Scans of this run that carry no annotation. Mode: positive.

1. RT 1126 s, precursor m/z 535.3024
large (over 50%): 535.3004 | small (up to 15%): 80.9466 194.1158 195.0022 197.0064 197.0791 339.2942 340.2824 517.2980 533.3027

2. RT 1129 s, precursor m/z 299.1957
large (over 50%): 55.0544 64.9775 72.0811 74.0960 83.0841 160.0729 172.0736 184.0740 | medium (15 to 50%): 188.0712 299.1929

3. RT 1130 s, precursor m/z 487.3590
large (over 50%): 487.3594 | small (up to 15%): 57.0337 71.0508 80.9479 90.9762 139.0748 194.1126 203.0863 216.9255 226.9551

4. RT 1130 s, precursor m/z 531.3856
large (over 50%): 531.3859 | medium (15 to 50%): 197.0790 | small (up to 15%): 105.0683 157.1029 194.1004 195.0016 213.1622 229.1561 234.1567 339.2888

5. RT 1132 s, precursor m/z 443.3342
large (over 50%): 443.3341 | small (up to 15%): 83.0838 101.0714 184.9781 188.0349 228.0954 301.1456 328.2453 359.1935 399.1793

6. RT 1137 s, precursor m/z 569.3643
large (over 50%): 569.3644 | small (up to 15%): 133.0862 162.0516 215.1345 302.8451 310.8967 325.0643 353.1920 371.2053 487.0992

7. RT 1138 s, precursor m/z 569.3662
large (over 50%): 569.3643 | small (up to 15%): 89.0600 133.0881 196.0789 214.0835 311.2977 371.2043 423.3073 458.3404 548.2390

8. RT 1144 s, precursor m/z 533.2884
large (over 50%): 533.2856 | medium (15 to 50%): 135.0028 531.3869 | small (up to 15%): 62.9807 136.0641 156.9542 194.1152 224.9472 230.1573 531.3470

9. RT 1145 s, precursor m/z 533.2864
large (over 50%): 533.2864 | medium (15 to 50%): 531.3472 531.3849 | small (up to 15%): 148.9646 243.2015 282.2198 333.1986 339.2862 418.9014 531.4379

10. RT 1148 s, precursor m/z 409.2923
large (over 50%): 409.2924 | medium (15 to 50%): 80.9464 211.1304 | small (up to 15%): 69.0696 101.0697 206.1483 212.1337 239.1608 279.1239 374.1001

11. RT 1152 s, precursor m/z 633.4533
large (over 50%): 633.4532 | medium (15 to 50%): 90.9764 226.9511 493.3894 | small (up to 15%): 80.9465 81.0718 89.0579 167.0591 224.9455 495.3963

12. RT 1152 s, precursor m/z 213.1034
large (over 50%): 169.0751 213.1021 | medium (15 to 50%): 142.0645 170.0834 | small (up to 15%): 109.9938 129.0439 144.0821 144.9536 171.0926 198.0763

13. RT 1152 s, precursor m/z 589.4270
large (over 50%): 589.4281 | small (up to 15%): 79.0542 151.0970 160.0765 239.2442 306.1297 308.2466 336.1528 340.2966 587.5316

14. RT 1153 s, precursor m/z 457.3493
large (over 50%): 457.3503 | small (up to 15%): 156.9517 194.1117 216.9248 254.0424 262.1589 426.1853

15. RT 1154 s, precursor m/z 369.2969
large (over 50%): 369.2984 | medium (15 to 50%): 96.9923 | small (up to 15%): 84.9113 100.0768 122.1026 158.9721 166.0601 177.0471 197.0982 228.1339

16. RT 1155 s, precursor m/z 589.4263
large (over 50%): 589.4306 | small (up to 15%): 90.9779 158.9648 164.9196 242.9164 265.9641 286.2228 336.9516 343.2149 547.8124

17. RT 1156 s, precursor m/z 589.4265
large (over 50%): 589.4299 | small (up to 15%): 59.0480 89.0605 142.9384 165.1123 201.0896 305.1377 420.3624 487.3248 587.5365

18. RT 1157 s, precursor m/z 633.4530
large (over 50%): 226.9513 633.4515 | medium (15 to 50%): 69.0687 493.3897 | small (up to 15%): 52.9971 90.9765 149.0185 156.9515 158.9649 216.9222

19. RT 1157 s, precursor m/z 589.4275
large (over 50%): 589.4257 | small (up to 15%): 59.0478 99.0803 120.0028 244.1385 292.9259 293.2057 325.2737 357.2298 437.2046

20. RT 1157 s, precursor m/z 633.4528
large (over 50%): 633.4567 | medium (15 to 50%): 90.9774 226.9510 493.3863 | small (up to 15%): 81.0680 258.1730 304.0085 305.0886 394.3462 494.3931

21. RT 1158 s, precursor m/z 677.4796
large (over 50%): 677.4771 | small (up to 15%): 57.0701 158.9679 174.1288 184.0719 308.8998 336.9305 390.8193 578.5070 660.5421

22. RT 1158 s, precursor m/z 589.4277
large (over 50%): 589.4290 | medium (15 to 50%): 216.9229 | small (up to 15%): 82.9453 158.9696 189.0786 198.1234 220.1120 248.0010 268.9498 456.8290

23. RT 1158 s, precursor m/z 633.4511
large (over 50%): 633.4526 | medium (15 to 50%): 90.9762 226.9535 493.3911 | small (up to 15%): 83.0894 156.9541 158.9651 162.0533 165.1105 177.0489

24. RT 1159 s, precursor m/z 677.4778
large (over 50%): 677.4768 | small (up to 15%): 80.9478 106.0710 172.1121 226.9512 287.1637 306.2412 393.3293 463.9807 675.6558

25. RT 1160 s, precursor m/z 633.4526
large (over 50%): 633.4534 | medium (15 to 50%): 226.9509 | small (up to 15%): 85.0714 90.9773 150.0781 156.9555 158.9635 362.9276 493.3870 494.3854

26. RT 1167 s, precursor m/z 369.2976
large (over 50%): 369.2981 | small (up to 15%): 96.9922 125.0189 156.9537 158.0976 158.9621 175.0315 181.0853 183.0672 336.0948

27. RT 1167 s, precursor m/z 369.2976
large (over 50%): 369.2997 | medium (15 to 50%): 67.0530 110.0004 172.0736 | small (up to 15%): 111.1190 132.1009 183.1035 184.8456 246.1264 339.1534

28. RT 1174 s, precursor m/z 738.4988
large (over 50%): 164.0086 | medium (15 to 50%): 55.0549 81.0727 95.0879 120.9651 597.4844 598.4875 695.4627 696.4637 | small (up to 15%): 145.9952

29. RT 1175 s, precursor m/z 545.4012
large (over 50%): 545.4031 | small (up to 15%): 117.0336 120.9575 133.0882 156.9551 216.9197 266.1067 309.1395 336.2693 392.3316

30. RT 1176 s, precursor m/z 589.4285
large (over 50%): 589.4289 | small (up to 15%): 59.0489 128.9520 145.0668 156.9518 165.1265 255.9361 265.0699 335.1532 396.3591

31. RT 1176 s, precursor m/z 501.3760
large (over 50%): 501.3782 | small (up to 15%): 87.0561 111.0443 118.0495 163.0531 179.1445 210.1137 222.1442 238.9563 484.3834

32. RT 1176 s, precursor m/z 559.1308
large (over 50%): 559.1314 | small (up to 15%): 69.0683 90.9760 156.9536 158.9630 167.0417 217.1049 220.9403 236.1443 376.3021

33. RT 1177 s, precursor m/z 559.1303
large (over 50%): 559.1313 | small (up to 15%): 73.0456 80.9479 99.0815 135.0788 218.9183 226.9537 261.1350 277.1382 355.0503

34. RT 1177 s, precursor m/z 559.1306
large (over 50%): 559.1297 | small (up to 15%): 73.0485 82.9442 90.9769 167.0673 213.1872 223.0679 226.9493 284.0470 360.0635

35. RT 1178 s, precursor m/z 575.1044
large (over 50%): 90.9771 95.0854 124.0380 226.9494 229.0104 242.9264 295.1488 326.8388 339.2048 573.3858

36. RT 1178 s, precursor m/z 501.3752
large (over 50%): 501.3769 | small (up to 15%): 90.9777 158.9655 163.0350 177.0338 309.1360 455.2950 482.4384 499.3544

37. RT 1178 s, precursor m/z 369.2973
large (over 50%): 369.2987 | medium (15 to 50%): 73.0460 266.9976 | small (up to 15%): 96.9940 121.0603 175.0344 205.1149 226.1067 281.0529 355.0681

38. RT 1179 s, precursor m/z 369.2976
large (over 50%): 369.2991 | medium (15 to 50%): 73.0464 | small (up to 15%): 55.0542 80.9490 98.9198 109.1028 124.0465 184.0739 267.0008 285.0097

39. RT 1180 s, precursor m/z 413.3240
large (over 50%): 413.3244 | medium (15 to 50%): 82.9446 | small (up to 15%): 80.9464 103.0170 131.9646 140.0696 203.0343 210.0849 224.9416 286.1294

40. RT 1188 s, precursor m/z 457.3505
large (over 50%): 457.3502 | small (up to 15%): 121.0137 158.9655 164.9211 172.1127 184.9872 216.0986 252.9723 261.1455 443.3484

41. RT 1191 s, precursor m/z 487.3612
large (over 50%): 487.3604 | medium (15 to 50%): 80.9466 156.9538 216.9243 226.9522 282.8966 | small (up to 15%): 59.0633 81.0183 158.9641 418.3017

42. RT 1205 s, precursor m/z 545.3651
large (over 50%): 545.3658 | small (up to 15%): 80.9441 132.0811 156.9574 172.1107 215.1273 215.1702 226.9480 276.1730 518.3872

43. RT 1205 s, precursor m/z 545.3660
large (over 50%): 545.3657 | small (up to 15%): 80.9478 81.0184 90.9774 135.0046 145.0658 214.0071 350.9888 358.2350 407.2246

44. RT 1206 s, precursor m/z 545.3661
large (over 50%): 545.3680 | small (up to 15%): 57.0334 59.0371 81.0302 149.1324 151.0899 198.1295 292.9271 304.9975 436.3920

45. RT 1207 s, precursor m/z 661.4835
large (over 50%): 661.4846 | medium (15 to 50%): 59.0486 | small (up to 15%): 81.0296 117.0898 128.9515 142.9350 175.1315 197.0856 616.2861 626.4075

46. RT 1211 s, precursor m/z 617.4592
large (over 50%): 617.4579 | small (up to 15%): 59.0477 145.1033 165.1101 209.9555 245.1391 288.1951 349.3156 508.2750 583.8874

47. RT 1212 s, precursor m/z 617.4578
large (over 50%): 617.4579 | small (up to 15%): 59.0514 80.9467 109.1008 145.0881 198.1277 216.9180 252.1765 343.3101 601.3150

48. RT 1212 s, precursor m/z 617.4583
large (over 50%): 617.4581 | small (up to 15%): 62.9809 85.1015 184.1147 223.1143 234.0109 335.0784 340.2105 411.0581 416.2622

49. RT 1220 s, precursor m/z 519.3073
large (over 50%): 519.3069 | medium (15 to 50%): 517.3740 | small (up to 15%): 59.0587 67.0566 95.0891 156.9538 185.1169 189.0986 224.9235 324.2627

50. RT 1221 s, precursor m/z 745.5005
large (over 50%): 745.5020 | medium (15 to 50%): 90.9759 | small (up to 15%): 80.9478 95.0856 95.0934 96.0909 109.1017 158.9658 184.0699 184.8928

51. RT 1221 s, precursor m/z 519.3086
large (over 50%): 519.3071 | medium (15 to 50%): 517.3704 | small (up to 15%): 55.0558 90.9745 120.9886 156.9558 307.2826 309.1400 450.7898 517.4616

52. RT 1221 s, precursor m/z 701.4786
large (over 50%): 226.9511 701.4771 | medium (15 to 50%): 90.9771 158.9633 | small (up to 15%): 95.0840 156.9550 224.9396 294.9363 362.9225 371.2849

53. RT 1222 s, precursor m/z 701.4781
large (over 50%): 701.4782 | medium (15 to 50%): 90.9763 226.9528 | small (up to 15%): 87.0443 156.9524 158.9631 292.9288 362.9202 503.3067 561.4807

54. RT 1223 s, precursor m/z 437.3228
large (over 50%): 437.3230 | small (up to 15%): 133.0845 143.9372 156.9547 158.0958 175.0586 284.2023 284.8950 354.3245 388.1799

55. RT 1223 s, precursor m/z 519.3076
large (over 50%): 519.3086 | small (up to 15%): 95.0869 163.0332 212.1410 258.0891 309.2761 366.3160 464.1908 517.3688 517.4316

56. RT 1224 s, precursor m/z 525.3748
large (over 50%): 525.3759 | small (up to 15%): 45.0347 73.0642 89.0600 99.1182 128.9534 133.0876 257.2506 327.1995 473.3182

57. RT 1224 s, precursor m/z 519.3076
large (over 50%): 519.3073 | small (up to 15%): 135.1185 181.1025 184.1161 200.1044 210.1302 226.8883 309.2792 492.9943 517.3693

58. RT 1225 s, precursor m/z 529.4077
large (over 50%): 529.4066 | small (up to 15%): 156.9556 157.0926 191.0786 209.1180 247.1207 317.1236 334.2578 359.2563 527.3737

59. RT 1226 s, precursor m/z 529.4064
large (over 50%): 529.4070 | small (up to 15%): 90.9757 101.0730 120.0021 158.9671 172.9314 173.1033 218.9162 260.9860 390.3073

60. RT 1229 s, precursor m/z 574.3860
large (over 50%): 574.3874 | small (up to 15%): 90.9775 119.0862 128.0619 139.0718 159.0670 234.8920 401.2816 443.3196 572.5213

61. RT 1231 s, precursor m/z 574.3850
large (over 50%): 574.3849 | small (up to 15%): 81.0161 90.9761 101.0728 157.1023 232.9018 302.1773 393.2181 512.3781 572.5186

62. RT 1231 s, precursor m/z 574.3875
large (over 50%): 574.3854 | small (up to 15%): 83.0856 124.0904 175.0344 218.0550 232.8974 238.1546 371.1299 391.1162 418.7258

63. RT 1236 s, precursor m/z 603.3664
large (over 50%): 603.3643 | small (up to 15%): 81.0171 90.9801 158.9642 162.9437 185.1171 226.9560 244.8917 297.2152 585.3585

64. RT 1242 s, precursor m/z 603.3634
large (over 50%): 601.3470 603.3652 | small (up to 15%): 193.1455 196.0750 226.9536 245.0756 311.2590 380.3313 488.4355 601.5572

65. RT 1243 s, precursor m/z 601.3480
large (over 50%): 601.3485 | small (up to 15%): 80.9456 118.0399 131.0853 212.1047 236.1608 271.1178 299.1506 308.2391 581.7054

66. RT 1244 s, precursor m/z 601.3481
large (over 50%): 601.3478 | small (up to 15%): 89.0595 91.9798 170.9711 180.1004 197.0768 224.9408 226.9520 227.9558 320.2312

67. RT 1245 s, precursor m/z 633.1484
large (over 50%): 226.9517 633.1481 | small (up to 15%): 90.9765 156.9563 158.9638 216.9223 224.9427 227.9531 292.9271 358.0689

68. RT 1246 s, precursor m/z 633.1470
large (over 50%): 226.9516 633.1470 | small (up to 15%): 79.0545 90.9767 156.9542 158.9641 165.1140 194.1132 224.9442 292.9302

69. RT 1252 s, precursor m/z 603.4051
large (over 50%): 603.4071 | small (up to 15%): 123.0417 151.0952 206.8957 265.9617 272.1247 272.2005 312.0418 542.0763 601.5547

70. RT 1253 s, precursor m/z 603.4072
large (over 50%): 603.4080 | small (up to 15%): 59.0488 80.9481 90.9762 135.0016 177.1238 197.0790 204.0279 226.9487 258.1299

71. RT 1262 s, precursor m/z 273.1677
large (over 50%): 273.1673 | medium (15 to 50%): 130.0655 159.0675 172.0759 | small (up to 15%): 120.0437 145.0539 146.0541 158.0629 174.0821 184.1126

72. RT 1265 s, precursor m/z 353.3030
large (over 50%): 81.0182 353.3028 | medium (15 to 50%): 61.0098 90.9773 94.0264 165.1121 194.1151 | small (up to 15%): 80.9473 101.0425 150.0888

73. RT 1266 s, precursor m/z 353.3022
large (over 50%): 353.3034 | medium (15 to 50%): 81.0176 | small (up to 15%): 80.9466 90.9782 99.0627 108.0416 136.0724 150.0889 165.1134 194.1147

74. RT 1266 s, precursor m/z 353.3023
large (over 50%): 353.3037 | medium (15 to 50%): 81.0179 | small (up to 15%): 80.9471 90.9765 99.0619 122.0570 150.0886 165.1124 194.1163 216.9223

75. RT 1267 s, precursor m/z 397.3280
large (over 50%): 397.3289 | small (up to 15%): 81.0188 114.0906 114.1276 137.0788 150.0896 198.1298 199.1364 367.2038 370.6990

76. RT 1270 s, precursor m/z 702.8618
large (over 50%): 90.9765 226.9516 | small (up to 15%): 96.9240 117.0934 158.9654 162.0489 224.9398 227.9557 362.9270 700.6685

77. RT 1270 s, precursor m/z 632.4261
large (over 50%): 90.9756 632.4261 | medium (15 to 50%): 156.9539 226.9521 | small (up to 15%): 155.0681 158.9662 203.0329 292.9267 294.9375 343.0453

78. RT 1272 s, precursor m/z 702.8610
large (over 50%): 90.9768 226.9520 | medium (15 to 50%): 158.9662 | small (up to 15%): 57.0738 156.9538 158.9505 170.9690 177.1097 224.9416 700.9725

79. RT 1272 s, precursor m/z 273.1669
large (over 50%): 130.0634 159.0688 172.0772 273.1682 | medium (15 to 50%): 67.0531 80.9467 120.0462 142.9402 146.0603 237.1521

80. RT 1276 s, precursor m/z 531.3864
large (over 50%): 531.3859 | medium (15 to 50%): 226.9501 | small (up to 15%): 90.9778 157.1732 158.9666 184.9866 193.1080 220.1121 270.9761 290.1968

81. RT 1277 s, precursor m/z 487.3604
large (over 50%): 487.3570 | medium (15 to 50%): 194.1140 216.9210 | small (up to 15%): 90.9769 134.0213 166.1187 226.9531 232.1153 284.8990 310.2481

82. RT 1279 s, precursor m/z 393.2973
large (over 50%): 393.2960 | medium (15 to 50%): 89.0594 156.0788 | small (up to 15%): 83.0124 148.9265 149.0222 150.0315 158.9640 184.0741 193.0803

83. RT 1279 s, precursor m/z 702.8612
large (over 50%): 226.9515 | medium (15 to 50%): 90.9764 156.9569 | small (up to 15%): 95.0845 145.0011 145.0674 158.9655 292.9286 294.9424 362.9263

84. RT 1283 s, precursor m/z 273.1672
large (over 50%): 273.1698 | medium (15 to 50%): 146.0600 159.0715 | small (up to 15%): 62.9815 92.0618 130.0648 145.0520 160.0715 172.0762 175.0649

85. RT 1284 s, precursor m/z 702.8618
large (over 50%): 226.9522 | medium (15 to 50%): 90.9768 | small (up to 15%): 99.0790 156.9552 158.9645 228.9576 292.9305 296.2352 362.9313 430.9141

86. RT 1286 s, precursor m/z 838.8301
large (over 50%): 90.9775 156.9544 226.9506 292.9280 | medium (15 to 50%): 158.9639 165.0549 224.9408 362.9306 430.9148 | small (up to 15%): 295.9408

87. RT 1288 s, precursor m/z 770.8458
large (over 50%): 90.9769 226.9514 | medium (15 to 50%): 156.9549 158.9655 195.0033 362.9275 | small (up to 15%): 135.0826 164.9878 174.1281 292.9269

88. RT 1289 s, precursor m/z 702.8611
large (over 50%): 90.9770 158.9651 226.9517 362.9270 | medium (15 to 50%): 430.9170 431.9149 | small (up to 15%): 57.0386 81.0296 156.9562 292.9238

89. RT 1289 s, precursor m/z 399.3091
large (over 50%): 399.3076 | medium (15 to 50%): 81.0195 94.0258 | small (up to 15%): 67.0533 90.9763 98.0954 123.0605 236.1321 353.1660 384.2750

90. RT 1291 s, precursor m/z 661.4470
large (over 50%): 661.4476 | small (up to 15%): 90.9758 128.9539 158.9624 184.9836 226.9513 244.9252 320.9604 456.9360 659.6237

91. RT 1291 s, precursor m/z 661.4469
large (over 50%): 661.4466 | small (up to 15%): 81.0297 101.0732 142.9390 164.9205 184.9867 226.9523 496.8894 498.9019 659.4647

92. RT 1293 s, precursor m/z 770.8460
large (over 50%): 90.9770 226.9511 | medium (15 to 50%): 156.9538 195.0016 292.9294 362.9273 430.9259 | small (up to 15%): 158.9657 174.1279 294.9357

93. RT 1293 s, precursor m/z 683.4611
large (over 50%): 683.4593 | small (up to 15%): 101.0717 117.0915 160.0328 165.1114 196.1409 216.9320 226.9499 647.4281 681.7748

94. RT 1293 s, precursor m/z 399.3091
large (over 50%): 399.3094 | medium (15 to 50%): 81.0180 | small (up to 15%): 62.9796 156.9572 171.0057 194.1152 195.1281 196.1143 210.1095 338.1296

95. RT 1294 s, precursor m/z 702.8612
large (over 50%): 226.9511 | medium (15 to 50%): 90.9764 158.9643 | small (up to 15%): 101.0734 156.9554 224.9397 227.9602 292.9250 294.9377 362.9267

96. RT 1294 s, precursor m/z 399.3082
large (over 50%): 399.3078 | medium (15 to 50%): 165.1121 | small (up to 15%): 59.0601 81.0198 81.0269 108.0401 158.0844 330.1600 356.2121 372.2121

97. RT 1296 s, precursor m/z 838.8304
large (over 50%): 90.9762 226.9513 362.9247 | medium (15 to 50%): 92.9808 156.9542 158.9655 224.9438 430.9097 | small (up to 15%): 106.9478 294.9362

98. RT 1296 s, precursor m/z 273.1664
large (over 50%): 159.0675 273.1673 | medium (15 to 50%): 101.0746 158.0623 | small (up to 15%): 69.0685 79.0540 144.0463 145.0515 147.0671 172.0750

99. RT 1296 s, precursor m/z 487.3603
large (over 50%): 90.9763 487.3577 | medium (15 to 50%): 80.9473 194.1150 | small (up to 15%): 81.0171 86.0939 156.9539 158.9640 216.9257 302.1931

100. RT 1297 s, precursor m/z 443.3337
large (over 50%): 443.3350 | small (up to 15%): 59.0501 90.9775 93.0702 121.0896 198.0808 212.1385 300.1566 427.2083 441.4184

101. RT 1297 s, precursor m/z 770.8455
large (over 50%): 90.9766 226.9517 | medium (15 to 50%): 158.9654 195.0028 | small (up to 15%): 91.0091 156.9538 210.1097 224.9402 294.9386 362.9256

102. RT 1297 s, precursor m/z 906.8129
large (over 50%): 90.9764 156.9558 158.9649 226.9510 | medium (15 to 50%): 362.9290 430.9124 | small (up to 15%): 91.9801 184.9852 200.9615 862.9517

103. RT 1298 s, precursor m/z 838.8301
large (over 50%): 90.9769 226.9512 | medium (15 to 50%): 156.9544 362.9256 | small (up to 15%): 151.0584 158.9639 227.9534 292.9291 294.9389 430.9147

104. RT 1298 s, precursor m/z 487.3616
large (over 50%): 487.3613 | medium (15 to 50%): 80.9465 90.9762 165.1135 226.9509 | small (up to 15%): 132.9848 158.9524 216.9235 217.0825 224.9485

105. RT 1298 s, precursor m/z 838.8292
large (over 50%): 90.9766 226.9515 | medium (15 to 50%): 156.9547 158.9626 362.9272 430.9128 | small (up to 15%): 227.9566 287.1629 292.9317 294.9352

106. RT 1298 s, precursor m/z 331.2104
large (over 50%): 331.2097 | small (up to 15%): 108.0888 115.0526 158.1064 170.0952 174.1273 196.1077 273.1333 301.1619 315.1850

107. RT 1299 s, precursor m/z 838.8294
large (over 50%): 90.9764 226.9521 | medium (15 to 50%): 156.9534 158.9633 292.9276 362.9243 430.9139 | small (up to 15%): 135.0020 172.9287 496.8931

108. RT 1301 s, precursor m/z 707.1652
large (over 50%): 707.1674 | small (up to 15%): 156.9545 158.9630 168.0536 176.0708 224.0636 226.9516 232.8982 306.8951 306.9455

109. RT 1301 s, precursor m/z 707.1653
large (over 50%): 707.1651 | small (up to 15%): 75.0429 90.9765 117.0917 156.9554 216.9220 242.9258 293.1708 298.0251 433.0805

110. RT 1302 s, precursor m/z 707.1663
large (over 50%): 707.1649 | small (up to 15%): 90.9793 96.9215 106.9500 158.9650 223.0659 224.0734 226.9529 686.4849 705.4726

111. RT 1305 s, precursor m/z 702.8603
large (over 50%): 90.9766 226.9517 | small (up to 15%): 80.9480 89.0591 156.9542 158.9646 224.9415 292.9302 362.9279 496.8883

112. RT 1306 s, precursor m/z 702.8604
large (over 50%): 90.9767 226.9525 | medium (15 to 50%): 158.9629 292.9276 | small (up to 15%): 122.0699 156.9535 224.9429 294.9369 360.9133 362.9250

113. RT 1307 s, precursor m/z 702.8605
large (over 50%): 90.9765 226.9516 | medium (15 to 50%): 158.9641 | small (up to 15%): 156.9544 224.9406 227.9557 292.9274 294.9398 371.1512 430.9145

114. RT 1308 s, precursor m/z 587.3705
large (over 50%): 587.3688 | small (up to 15%): 90.9777 185.1174 189.1068 205.0853 212.1430 214.1588 226.9494 585.3724 585.5211

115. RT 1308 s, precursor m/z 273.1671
large (over 50%): 273.1653 | medium (15 to 50%): 144.0426 159.0681 160.0719 172.0762 173.0797 | small (up to 15%): 145.0538 158.0610 170.0582 175.0633

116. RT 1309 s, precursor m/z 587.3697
large (over 50%): 587.3694 | small (up to 15%): 59.0600 60.0433 101.0702 136.0915 149.0199 183.1200 184.1121 226.9530 585.7220

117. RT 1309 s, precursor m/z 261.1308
large (over 50%): 175.0626 | medium (15 to 50%): 91.0527 146.0580 | small (up to 15%): 93.0563 103.0479 105.0441 118.0641 162.0541 188.0723 189.0784

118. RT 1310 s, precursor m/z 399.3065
large (over 50%): 399.3066 | medium (15 to 50%): 81.0177 | small (up to 15%): 83.0857 94.0281 124.0428 129.0918 156.9534 255.0676 330.1599 359.2917

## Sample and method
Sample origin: Pseudomonas aeruginosa
Instrument: timsTOF Pro
Extract: methanol
Method: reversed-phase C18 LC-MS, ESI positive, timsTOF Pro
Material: bacterial cell pellet
Time: grown to OD600 about 2
Medium: LB medium
Strain: isolate ZG8038581181
Title: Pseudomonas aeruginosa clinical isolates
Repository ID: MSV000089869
